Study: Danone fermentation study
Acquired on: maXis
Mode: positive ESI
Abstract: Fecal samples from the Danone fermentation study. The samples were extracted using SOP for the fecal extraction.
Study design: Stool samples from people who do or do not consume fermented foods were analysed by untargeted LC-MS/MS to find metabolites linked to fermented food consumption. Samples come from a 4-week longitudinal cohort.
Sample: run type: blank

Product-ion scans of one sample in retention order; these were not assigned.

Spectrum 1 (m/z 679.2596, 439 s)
365.1351   999, 337.1042   608, 366.1409   143,
677.4220   121, 338.1087   113, 367.1407   51,
339.1147   39, 631.3858   32, 382.8587   31,
363.0484   28, 141.1035   27, 506.4484   26,
522.6843   26, 481.0251   26

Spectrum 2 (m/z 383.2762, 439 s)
383.2754   999, 164.9245   72, 101.0730   62,
221.1404   59, 134.0884   56, 308.8608   56,
264.9590   54, 284.8483   54, 317.8530   51

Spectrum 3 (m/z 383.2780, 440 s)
383.2764   999, 284.8890   120, 364.8528   86,
128.9863   82, 333.0168   75, 381.2629   72,
199.0093   70, 99.0788   63, 266.8911   63,
379.6976   61, 381.1312   61, 164.9272   57,
266.9445   57, 214.0049   52

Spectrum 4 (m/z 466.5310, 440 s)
466.5323   999, 421.3517   108, 134.0877   94,
267.1383   94, 141.1298   83, 133.0808   78,
226.8943   78, 295.9609   75, 297.2533   75,
221.0020   70, 298.0948   67, 345.9803   67,
458.2820   67, 316.0918   65

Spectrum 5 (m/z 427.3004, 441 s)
427.3008   999, 425.2886   73, 425.3499   68,
83.0602   59, 280.3228   59, 171.1160   54,
311.2841   42, 412.2705   42, 424.8206   42,
208.9332   33, 285.9160   33, 181.9955   31,
400.9547   31, 407.3437   31

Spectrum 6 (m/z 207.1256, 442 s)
207.1239   999, 165.1128   634, 166.0973   272,
148.0851   247, 124.0833   98, 136.9867   71,
149.1033   61, 155.0200   61, 182.9749   51,
166.0587   47

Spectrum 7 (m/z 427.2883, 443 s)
425.2909   999, 324.3196   963, 125.0982   678,
171.9273   606, 101.0594   571, 117.0898   517,
135.1171   482, 151.0794   482, 149.0575   446,
326.0399   446, 123.0764   410, 365.1336   410,
425.4204   410, 158.9182   375

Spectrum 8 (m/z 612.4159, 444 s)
612.4142   999, 337.0959   129, 608.7110   117,
89.0596   96, 174.9318   96, 215.1478   96,
568.8846   93, 535.2264   87, 602.4246   87,
203.1325   84, 610.5801   84, 226.1581   81,
551.9662   81, 320.9594   75

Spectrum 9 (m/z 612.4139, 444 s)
612.4142   999, 117.0888   98, 186.1266   86,
610.3555   59, 421.3675   46, 610.3889   46,
609.3498   44, 142.9518   43, 160.9720   43,
255.2276   42, 391.7498   42, 81.0466   39,
85.0990   39, 193.1369   39

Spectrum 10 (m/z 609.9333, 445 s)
609.9326   999, 215.1391   775, 175.1311   662,
356.9168   415, 145.0898   370, 366.1350   314,
267.2705   292, 365.1321   292, 326.8370   281,
455.3605   270, 87.0660   258, 352.8492   247,
601.9373   247, 225.9910   236

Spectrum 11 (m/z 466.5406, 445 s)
380.8188   999, 142.9490   940, 267.1443   793,
134.0882   764, 175.1305   734, 209.0198   734,
279.1734   734, 343.1888   734, 390.8736   734,
352.7856   705, 283.2644   676, 421.3538   646,
427.2990   617, 451.2308   617

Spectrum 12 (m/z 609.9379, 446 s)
117.0884   999, 175.1311   833, 331.7360   666,
215.0886   629, 261.1137   592, 551.2894   574,
609.9451   574, 117.9567   555, 255.2284   555,
186.1247   537, 140.0666   518, 554.9394   500,
598.9186   500, 87.0310   481

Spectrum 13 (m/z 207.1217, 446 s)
207.1225   999, 165.1127   218, 148.0883   194,
83.0609   181, 166.1134   163, 166.0951   154,
124.0894   91, 125.0681   80, 165.0902   49,
166.0488   42, 119.0075   38, 199.9862   36,
167.0993   31

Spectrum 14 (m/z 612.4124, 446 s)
612.4152   999, 157.0903   75, 337.1104   72,
215.1528   70, 609.4161   62, 610.4380   60,
447.3051   49, 273.1890   46, 603.6873   46,
447.8283   45, 186.1159   43, 350.8999   43,
602.7748   43, 165.1270   39

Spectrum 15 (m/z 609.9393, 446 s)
117.0880   999, 87.0434   759, 293.1668   699,
319.2194   599, 377.2603   599, 509.2495   599,
81.0311   579, 608.4284   539, 284.2658   519,
339.3480   500, 283.2661   480, 601.4169   460,
321.8188   440, 291.2173   420

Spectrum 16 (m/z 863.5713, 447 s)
863.5632   999, 273.2144   120, 327.2604   114,
197.0555   111, 818.5609   96, 371.2430   87,
817.5713   87, 87.0448   84, 859.6201   84,
313.2847   81, 338.1065   81, 645.4136   81,
254.8991   72, 384.8254   69

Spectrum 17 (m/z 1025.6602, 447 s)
1025.6648   999, 1021.7026   103, 979.6634   71,
598.6743   62, 365.1576   61, 1023.2389   57,
980.6566   52, 163.0063   49, 476.1702   47,
226.1224   42, 203.1258   40, 1022.7143   40,
74.9359   39, 338.0753   39

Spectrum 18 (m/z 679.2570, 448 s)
365.1339   999, 337.1031   488, 366.1419   206,
338.1063   146, 367.1422   49, 164.9874   45,
677.3984   43, 339.1177   40, 677.4428   40,
175.1363   36, 364.9783   36, 186.0798   33,
335.0603   33, 117.9590   32

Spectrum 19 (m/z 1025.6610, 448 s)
1025.6530   999, 1021.7227   130, 87.0426   126,
1022.6929   85, 979.6456   80, 1022.7322   60,
980.6465   42, 365.7635   39, 979.5351   33,
156.9881   32, 88.0448   31, 869.5138   29,
921.6404   28, 184.8930   26

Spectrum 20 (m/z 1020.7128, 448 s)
1020.7066   999, 87.0427   839, 175.1305   152,
268.9987   135, 117.0681   126, 858.4771   122,
979.6678   122, 512.7621   114, 437.2857   110,
765.5098   110, 145.0033   105, 145.0838   105,
524.1417   105, 269.1721   101

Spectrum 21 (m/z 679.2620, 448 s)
365.1374   999, 337.1048   452, 366.1405   177,
338.1079   71, 677.3997   60, 278.9006   38,
542.9279   34, 337.0377   33, 677.4755   30,
367.1759   28, 97.9312   25, 509.4710   25,
117.0882   25, 367.1397   25

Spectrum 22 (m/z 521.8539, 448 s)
87.0450   999, 501.3200   738, 466.7960   534,
337.1063   363, 398.8713   363, 506.5863   340,
149.0574   295, 383.2501   272, 265.2351   261,
462.1938   261, 519.1613   261, 186.0176   250,
415.9196   250, 262.9116   227

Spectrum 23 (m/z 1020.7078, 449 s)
87.0432   999, 1020.7103   960, 980.6622   519,
979.6823   392, 401.2822   382, 261.1766   333,
908.5140   333, 183.0625   313, 724.5558   274,
355.2299   264, 921.6069   264, 284.8868   245,
117.9613   235, 756.6020   225

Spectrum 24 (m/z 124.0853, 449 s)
124.0856   999, 116.9675   62, 83.0579   56,
96.0443   43, 92.9433   39

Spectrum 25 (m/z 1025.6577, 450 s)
1025.6578   999, 1021.7214   116, 979.6605   110,
1022.6981   67, 87.0434   59, 980.6642   52,
924.2251   48, 720.4776   35, 203.1279   34,
993.7632   34, 928.5190   33, 1022.7914   33,
331.1818   31, 365.1274   31

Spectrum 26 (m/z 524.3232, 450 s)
522.5989   999, 524.3252   947, 457.2813   108,
87.0455   99, 521.3138   88, 163.0741   86,
266.8443   83, 229.1722   80, 308.8085   77,
168.0813   75, 190.1187   75, 252.9739   75,
299.1446   75, 160.9790   69

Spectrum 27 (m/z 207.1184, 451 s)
165.1100   999, 166.0950   363, 148.0901   337,
124.0851   259, 191.0913   108, 84.0408   104,
190.1599   104

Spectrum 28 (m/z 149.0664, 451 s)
105.0315   999, 125.6015   301

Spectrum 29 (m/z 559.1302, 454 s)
559.1342   999, 225.0652   108, 301.2073   106,
357.0593   92, 301.0573   88, 300.0601   79,
372.1164   79, 299.0583   77, 271.0643   69,
234.2201   67, 164.9255   63, 373.1072   61,
167.1217   59, 294.8787   59

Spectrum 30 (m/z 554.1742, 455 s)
371.1051   999, 299.0603   862, 225.0413   809,
223.0638   725, 355.0704   473, 550.6174   327,
551.6206   280, 300.0709   237, 373.0990   224,
285.0076   221, 297.0811   199, 356.0681   199,
267.0028   177, 372.1018   177

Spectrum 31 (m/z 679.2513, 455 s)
365.1353   999, 337.1053   551, 366.1371   198,
338.1046   59, 677.3946   47, 243.1010   46,
164.9260   43, 364.9289   42, 367.1364   29,
368.1474   29, 138.1601   24, 666.0510   24,
310.1083   24, 309.2730   22

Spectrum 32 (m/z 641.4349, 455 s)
641.4312   999, 244.1603   132, 311.3050   81,
622.2830   79, 273.1646   76, 325.1649   74,
639.4600   74, 140.0670   72, 337.1090   67,
171.0103   63, 582.5046   63, 338.0426   58,
462.3607   58, 82.0323   56

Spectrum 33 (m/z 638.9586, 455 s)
117.0901   999, 325.1958   869, 637.1765   825,
421.2679   717, 631.4514   652, 625.5204   630,
333.0814   565, 215.1479   543, 636.1153   543,
638.9557   543, 175.1074   521, 311.1396   521,
337.1042   521, 635.4371   521

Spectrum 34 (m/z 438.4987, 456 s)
438.5011   999, 337.1058   81, 162.9981   59,
240.9081   53, 158.9904   50, 160.0814   50,
243.1024   44, 186.2207   42, 195.1174   39,
366.7468   39, 399.2317   39, 242.2835   37,
297.2462   37, 350.7997   37

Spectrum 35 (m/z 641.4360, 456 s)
641.4333   999, 117.0960   98, 475.1995   68,
639.4675   59, 81.0298   56, 604.9483   54,
160.0455   51, 466.4745   51, 621.2931   51,
638.1603   49, 328.8145   47, 630.4313   47,
99.0749   44, 186.0956   44

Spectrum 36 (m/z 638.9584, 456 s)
283.2599   999, 186.1239   598, 117.0876   422,
325.2029   340, 596.0937   340, 166.1037   330,
273.2038   330, 157.0993   299, 238.8419   299,
328.7567   299, 215.1451   268, 343.1197   268,
464.2509   268, 309.2782   258

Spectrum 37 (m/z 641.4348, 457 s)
641.4330   999, 117.0885   195, 215.1464   108,
639.4705   103, 638.9749   82, 175.1342   76,
638.6110   67, 630.4408   54, 153.0059   48,
574.9913   47, 115.0753   46, 626.7830   46,
81.0316   43, 563.6104   43

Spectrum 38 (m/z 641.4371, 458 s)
641.4370   999, 186.1247   81, 215.1458   78,
244.1664   65, 118.0945   49, 638.4374   45,
366.1299   40, 545.6832   38, 99.0776   37,
147.0515   34, 98.0683   33, 101.0937   33,
164.9362   33, 337.0916   33

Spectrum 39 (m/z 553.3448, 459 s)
553.3486   999, 550.6277   407, 87.0421   339,
551.6268   312, 200.1244   165, 337.1020   120,
488.7184   115, 87.0275   104, 530.3458   95,
229.1407   90, 225.0424   88, 526.9782   84,
224.0663   72, 81.0274   70

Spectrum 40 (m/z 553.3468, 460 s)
553.3436   999, 550.6273   402, 551.6310   239,
337.1041   183, 87.0429   133, 551.3749   66,
89.0575   60, 530.3522   60, 81.0299   57,
133.0860   55, 230.1488   53, 305.0177   52,
223.0676   49, 287.6830   49

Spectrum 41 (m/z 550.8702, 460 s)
87.0433   999, 261.1703   432, 258.1647   413,
337.1124   403, 548.3956   384, 527.9969   355,
337.0807   346, 200.1213   327, 337.2383   327,
157.0166   298, 549.3474   298, 309.2821   288,
177.0139   279, 157.1184   269

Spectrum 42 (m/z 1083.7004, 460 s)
1083.7028   999, 87.0427   188, 1079.7440   155,
1038.7009   88, 1037.7091   79, 115.9644   66,
337.1046   55, 917.4832   54, 309.1625   52,
155.0674   50, 728.9446   50, 153.0266   48,
290.1837   48, 552.3949   46

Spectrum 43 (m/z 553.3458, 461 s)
553.3456   999, 550.6301   392, 551.6223   235,
551.3706   132, 337.1141   101, 145.0857   92,
223.0635   92, 297.9975   87, 299.3481   87,
530.8510   85, 229.1419   80, 213.1405   67,
258.1578   67, 298.3342   63

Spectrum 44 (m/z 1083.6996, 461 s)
1083.7021   999, 1079.7318   135, 1078.7585   112,
117.0904   100, 87.0416   93, 365.1381   77,
570.3272   73, 768.8796   73, 1037.7103   68,
424.1586   66, 1066.1376   64, 1080.7765   62,
1038.6941   60, 753.5563   58

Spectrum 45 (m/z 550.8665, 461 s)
345.2182   999, 274.8327   826, 87.0420   803,
166.0741   803, 101.1014   760, 319.2086   674,
223.0681   651, 221.1337   608, 281.2690   608,
296.2620   608, 171.0992   543, 530.2169   543,
207.0214   521, 371.8117   521

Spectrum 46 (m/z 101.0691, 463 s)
101.0694   999, 98.0078   160, 83.0866   64

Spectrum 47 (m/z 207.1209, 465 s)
207.1239   999, 148.0877   492, 166.0959   415,
165.1102   348, 124.0853   166, 166.1208   90,
86.9287   65, 125.0720   44, 149.0902   40

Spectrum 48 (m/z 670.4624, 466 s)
670.4557   999, 175.1321   271, 215.1452   185,
283.2604   181, 117.0916   172, 81.0715   168,
365.1338   168, 265.2575   159, 87.0441   155,
99.0803   155, 607.8380   151, 293.1954   146,
666.7777   142, 302.7114   138

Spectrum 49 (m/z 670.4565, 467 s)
670.4555   999, 365.1268   79, 186.1249   77,
157.1051   69, 223.0979   62, 101.0900   59,
541.3765   59, 287.1632   57, 159.0885   55,
613.4186   55, 175.1268   50, 233.0696   50,
331.2294   46, 461.6516   45

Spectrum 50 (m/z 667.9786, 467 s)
215.1444   999, 665.4650   628, 117.0900   577,
89.0584   538, 311.3003   525, 662.1117   525,
157.1260   461, 312.2938   448, 666.4279   448,
507.2164   397, 303.2096   359, 585.3903   346,
242.1925   333, 284.2762   333

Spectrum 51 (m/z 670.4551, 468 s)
670.4565   999, 117.0896   153, 175.1318   111,
215.1473   103, 505.3314   65, 273.1801   64,
668.4810   62, 402.8189   59, 668.0012   58,
641.3014   53, 302.7051   52, 659.8582   50,
360.2427   49, 361.7410   49

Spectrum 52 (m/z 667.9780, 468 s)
667.9857   999, 292.2390   893, 664.4651   872,
244.1701   680, 207.1171   659, 665.4962   659,
431.0248   638, 659.4542   638, 123.0824   617,
291.2227   595, 543.8962   595, 444.7814   553,
186.1259   531, 332.2221   531

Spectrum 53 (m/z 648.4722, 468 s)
337.1032   999, 117.0871   127, 338.1062   126,
233.1746   96, 175.1320   69, 99.0817   40,
176.1372   38, 337.0421   32, 133.0841   31,
137.1112   29, 173.1246   24, 81.0683   22,
338.0486   22, 135.1051   21

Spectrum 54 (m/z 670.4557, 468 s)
670.4552   999, 215.1431   68, 667.9837   58,
117.0924   50, 233.1762   49, 175.1315   48,
668.4717   38, 302.7073   33, 659.4614   29,
668.6133   29, 273.1876   27, 543.9373   25,
172.1136   24, 389.2538   23

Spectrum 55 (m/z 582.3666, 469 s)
582.3688   999, 87.0419   284, 261.1701   62,
579.8856   60, 200.1213   57, 580.1850   57,
217.9912   53, 365.1308   51, 528.7049   50,
255.2339   48, 229.1379   44, 559.2819   44,
221.1665   43, 229.0982   43

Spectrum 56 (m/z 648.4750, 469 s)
337.1046   999, 338.1061   157, 117.0879   143,
233.1745   98, 175.1317   66, 146.1129   54,
337.0675   52, 291.2102   46, 577.4995   26,
108.0887   20

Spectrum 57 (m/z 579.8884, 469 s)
87.0394   999, 203.1348   588, 88.0479   470,
200.1211   369, 579.8895   353, 475.2444   336,
257.1356   319, 258.1631   302, 560.8950   294,
115.0808   285, 577.4130   277, 190.9211   269,
188.0967   252, 204.1324   252

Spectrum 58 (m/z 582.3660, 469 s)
582.3637   999, 87.0421   412, 579.8908   121,
200.1227   87, 580.3879   72, 559.3717   55,
559.8679   49, 324.2989   42, 365.1284   32,
203.1285   30, 81.0305   29, 145.0901   28,
188.1034   28, 117.0535   27

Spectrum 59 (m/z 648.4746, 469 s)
337.1041   999, 117.0907   270, 233.1745   137,
338.1099   102, 204.1632   53, 175.1314   42,
99.0804   41, 146.1117   38, 108.0838   32,
339.1090   32, 107.0141   31, 407.3047   31,
119.1001   30, 251.2923   30

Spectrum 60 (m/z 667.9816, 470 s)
175.1339   999, 215.1436   880, 244.1637   761,
659.4746   633, 117.0891   544, 667.9856   534,
302.2128   514, 407.3145   406, 273.1737   396,
233.1481   386, 233.1806   366, 666.0026   356,
448.3070   346, 195.1455   336

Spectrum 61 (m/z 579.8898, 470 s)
87.0427   999, 579.8900   354, 559.3582   333,
258.1682   216, 341.1942   183, 559.8655   142,
190.1228   137, 313.2055   137, 244.1670   133,
261.1451   133, 273.0262   129, 199.1019   125,
242.2959   125, 280.1719   125

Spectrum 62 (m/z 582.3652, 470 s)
582.3687   999, 87.0435   283, 579.9015   121,
580.3987   87, 559.3495   61, 229.1448   46,
365.1280   39, 478.0978   38, 579.6921   37,
337.1005   36, 81.0278   31, 560.7798   31,
580.4628   31, 536.3646   30

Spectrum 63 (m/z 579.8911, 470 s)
87.0431   999, 579.8879   685, 338.1120   359,
81.0325   298, 261.1682   270, 200.1241   258,
417.2476   230, 226.1155   225, 287.6822   213,
560.8782   191, 282.2826   185, 287.1836   185,
402.7613   180, 164.9302   168

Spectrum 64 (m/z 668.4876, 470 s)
117.0891   999, 175.1324   357, 660.4575   335,
233.1714   313, 186.1211   296, 668.4875   241,
311.2749   209, 659.4858   203, 115.0749   181,
487.3159   170, 365.1281   165, 614.4412   165,
638.2316   165, 658.4548   159

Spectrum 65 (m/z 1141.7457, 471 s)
1141.7491   999, 1138.8018   259, 87.0426   96,
1137.7924   92, 1095.7689   67, 448.7574   61,
1136.6486   59, 246.9957   57, 984.6143   55,
1139.3007   55, 1139.6970   55, 587.3094   51,
1125.6899   51, 264.8605   49

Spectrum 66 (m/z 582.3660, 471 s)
582.3666   999, 365.1334   125, 87.0434   123,
579.8812   110, 559.3660   88, 371.2458   76,
531.3509   58, 229.1443   54, 258.1644   54,
509.8355   45, 168.0737   39, 221.1373   38,
243.1220   38, 99.0750   37

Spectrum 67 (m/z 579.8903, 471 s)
87.0428   999, 81.0295   300, 200.1223   218,
365.1348   181, 521.5431   152, 186.1300   144,
230.1567   140, 229.1474   136, 471.3018   132,
197.0103   127, 338.1125   127, 385.2436   123,
426.8476   123, 510.0375   123

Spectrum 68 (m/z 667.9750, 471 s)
117.0893   999, 175.1291   715, 311.2981   351,
659.9700   345, 233.1670   236, 302.2345   224,
339.0958   224, 665.9543   206, 99.0814   200,
355.2272   200, 664.6274   200, 289.0018   194,
514.3682   194, 302.6900   182

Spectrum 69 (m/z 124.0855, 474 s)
124.0862   999, 83.0598   85, 115.9631   63

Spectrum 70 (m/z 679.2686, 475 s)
365.1362   999, 337.1039   482, 366.1396   214,
677.4127   88, 338.1038   83, 87.0434   55,
677.4686   37, 339.1065   32, 291.2206   28,
482.1382   28, 132.9698   27, 175.1299   27,
283.1123   26, 419.2088   26

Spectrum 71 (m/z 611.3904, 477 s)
611.3871   999, 87.0429   386, 609.4114   172,
608.9091   142, 287.1887   106, 565.5511   85,
594.4744   85, 296.9324   78, 190.9210   76,
588.3760   76, 427.7945   73, 200.1161   69,
216.8996   69, 229.1447   69

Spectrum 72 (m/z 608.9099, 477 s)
87.0444   999, 229.1437   685, 608.9139   596,
200.1210   500, 365.1388   419, 606.4374   411,
337.0996   354, 261.1619   330, 588.3754   314,
80.9499   250, 135.1070   250, 231.0268   242,
284.1591   242, 312.8993   242

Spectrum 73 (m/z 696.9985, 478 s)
697.0020   999, 117.0904   523, 337.1136   397,
313.2754   307, 273.1856   301, 524.5278   259,
574.8923   241, 186.1258   229, 187.1231   229,
532.7623   199, 694.8806   199, 262.1996   187,
688.9951   180, 131.0330   169

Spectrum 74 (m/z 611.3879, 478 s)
611.3865   999, 87.0435   374, 608.9125   176,
200.1224   148, 203.1245   89, 609.4081   77,
588.3848   42, 99.0822   41, 81.0319   40,
117.0892   37, 261.1674   37, 258.1645   35,
185.1185   34, 337.0992   31

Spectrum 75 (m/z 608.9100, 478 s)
87.0429   999, 229.1425   773, 203.1256   470,
608.9122   464, 588.3845   285, 258.1654   280,
588.9145   238, 599.0788   220, 277.1053   214,
337.0950   202, 377.2660   196, 367.6740   178,
493.1033   178, 606.4768   178

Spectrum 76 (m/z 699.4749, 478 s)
699.4766   999, 175.1363   110, 117.0909   90,
697.4921   90, 337.1095   76, 696.9854   74,
244.1845   64, 233.1731   59, 311.2884   54,
524.4988   48, 697.6556   46, 389.2554   45,
308.2959   43, 167.1368   41

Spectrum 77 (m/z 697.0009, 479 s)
696.9985   999, 337.1075   579, 81.0302   453,
117.0887   428, 524.4905   403, 692.0583   361,
302.2091   353, 402.9806   294, 563.3550   260,
253.0637   252, 275.9749   252, 503.3174   243,
383.1727   235, 215.1412   227

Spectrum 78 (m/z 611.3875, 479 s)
611.3895   999, 87.0424   210, 608.9086   125,
609.4072   91, 200.1185   70, 316.7075   30,
316.2073   28, 81.0274   27, 320.2213   26,
337.0971   21, 203.1286   21, 417.2357   19,
229.1418   19, 605.0105   18

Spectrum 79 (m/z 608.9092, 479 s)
87.0423   999, 608.9152   418, 606.9421   151,
117.0896   141, 229.1437   136, 258.1593   99,
372.2536   96, 301.7753   94, 607.1107   94,
200.0912   92, 271.8508   89, 533.3297   89,
417.2442   87, 203.1018   84

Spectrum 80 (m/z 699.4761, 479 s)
699.4828   999, 117.0888   189, 697.5027   188,
697.0060   142, 108.0859   84, 338.1009   84,
244.1611   59, 215.1458   55, 137.1015   45,
311.3065   45, 164.9225   42, 389.2523   42,
524.5064   42, 339.1915   41

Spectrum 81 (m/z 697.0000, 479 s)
117.0899   999, 337.1041   465, 696.9947   448,
175.1351   196, 233.1745   179, 688.4845   179,
338.0995   171, 264.8585   158, 532.1248   158,
163.8179   145, 273.1813   145, 545.3698   145,
252.1691   141, 291.2252   137

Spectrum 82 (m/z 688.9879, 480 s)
117.0898   999, 175.1319   499, 186.1241   313,
215.1448   306, 233.1720   238, 99.0783   228,
81.0296   191, 273.1895   139, 302.2057   137,
115.0732   135, 487.3119   129, 244.1643   120,
685.4294   116, 337.1034   115

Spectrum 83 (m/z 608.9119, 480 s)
87.0426   999, 608.9107   456, 117.0922   236,
200.1204   230, 81.0270   200, 258.1693   155,
229.1401   128, 588.3755   128, 287.1653   119,
168.0736   107, 359.1854   101, 587.4210   101,
337.1056   95, 371.2299   95

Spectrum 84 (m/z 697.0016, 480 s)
696.9988   999, 117.0890   894, 175.1323   828,
215.1439   469, 186.1217   348, 99.0814   315,
244.1685   287, 233.1780   254, 337.1005   248,
187.1317   243, 648.0609   193, 524.4855   182,
537.1547   177, 683.2367   177

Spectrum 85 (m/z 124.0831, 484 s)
124.0835   999, 116.9677   97, 83.0581   66,
82.0643   56, 115.9646   43

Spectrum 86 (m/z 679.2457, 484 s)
365.1350   999, 337.1035   644, 366.1404   306,
233.1747   194, 117.0904   185, 175.1310   102,
338.1070   91, 677.4241   73, 677.3834   72,
234.1781   62, 367.1472   51, 291.2170   45,
367.2749   42, 115.0726   41

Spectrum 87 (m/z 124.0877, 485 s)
124.0855   999, 83.0605   38, 80.0407   34,
84.0417   30, 116.9617   22, 102.9556   19

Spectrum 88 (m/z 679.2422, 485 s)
365.1367   999, 337.1041   410, 366.1402   225,
338.1097   113, 337.0666   108, 677.4100   100,
117.0878   81, 99.0788   65, 365.0629   45,
175.1312   44, 233.1759   41, 174.1279   31,
244.1084   30, 378.9787   29

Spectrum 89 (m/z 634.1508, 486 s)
87.0442   999, 337.1042   892, 373.1077   874,
223.0628   857, 631.4144   857, 115.0728   820,
283.2618   785, 254.9120   732, 431.0835   696,
498.8289   624, 360.0666   607, 447.1221   607,
233.1686   589, 299.0740   553

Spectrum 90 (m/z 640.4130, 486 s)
640.4075   999, 638.4407   205, 637.9285   191,
617.9143   189, 87.0434   186, 229.1502   167,
117.0904   156, 200.1127   143, 637.1410   127,
133.0845   116, 145.0827   116, 337.1030   100,
171.0283   89, 637.1058   86

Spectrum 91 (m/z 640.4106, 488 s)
640.4103   999, 87.0425   165, 637.9370   157,
638.4271   135, 337.1085   43, 311.2915   42,
145.0868   41, 229.1434   40, 617.3961   38,
81.0302   37, 258.1594   33, 617.9481   31,
200.1187   29, 638.6039   27
